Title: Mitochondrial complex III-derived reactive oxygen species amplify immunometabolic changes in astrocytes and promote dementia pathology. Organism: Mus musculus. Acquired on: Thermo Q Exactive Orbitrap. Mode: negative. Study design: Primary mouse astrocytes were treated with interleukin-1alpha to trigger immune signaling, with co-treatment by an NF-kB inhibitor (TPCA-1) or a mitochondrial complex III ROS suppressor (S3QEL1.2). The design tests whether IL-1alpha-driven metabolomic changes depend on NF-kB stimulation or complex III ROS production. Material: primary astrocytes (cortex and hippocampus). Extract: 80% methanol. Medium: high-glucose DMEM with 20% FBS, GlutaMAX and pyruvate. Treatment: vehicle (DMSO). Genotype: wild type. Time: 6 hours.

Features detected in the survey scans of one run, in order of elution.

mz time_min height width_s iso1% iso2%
717.158 6.65 5.4e4 16 - -
450.091 6.65 5.3e4 18 - -
188.092 6.65 4.7e4 16 - -
211.061 6.65 3.3e4 14 - -
164.077 6.67 2.6e5 11 - -
105.019 6.67 8.9e4 95 - -
554.154 6.67 6.8e4 12 - -
164.060 6.67 5.9e4 15 - -
286.067 6.67 5.8e4 12 - -
164.015 6.67 5.7e4 13 - -
253.092 6.67 5.1e4 22 - -
657.149 6.67 5.0e4 13 - -
741.215 6.67 4.0e4 10 - -
391.060 6.67 3.9e4 13 - -
130.087 6.69 2.9e5 4 - -
553.152 6.69 1.2e5 12 - -
635.155 6.69 1.1e5 13 55 37
328.077 6.69 8.2e4 13 - -
262.048 6.69 4.9e4 12 - -
115.921 6.69 4.6e4 27 - -
411.140 6.71 4.4e5 11 35 14
351.132 6.71 3.9e5 15 19 -
179.035 6.71 2.5e5 15 12 -
165.069 6.71 1.9e5 12 - -
222.030 6.71 1.2e5 20 - -
247.078 6.71 1.0e5 21 - -
156.912 6.71 7.5e4 12 - -
239.140 6.71 6.1e4 61 - -
658.210 6.71 5.9e4 9 57 -
248.053 6.71 5.7e4 20 - -
260.059 6.71 5.5e4 15 - -
404.060 6.71 5.2e4 17 - -
292.067 6.71 4.5e4 17 - -
555.150 6.71 4.4e4 12 - -
232.059 6.71 3.5e4 15 - -
448.094 6.73 2.1e5 18 38 -
493.144 6.73 2.0e5 12 37 -
222.077 6.73 1.2e5 15 - -
575.146 6.73 1.1e5 12 42 -
186.041 6.73 9.1e4 13 - -
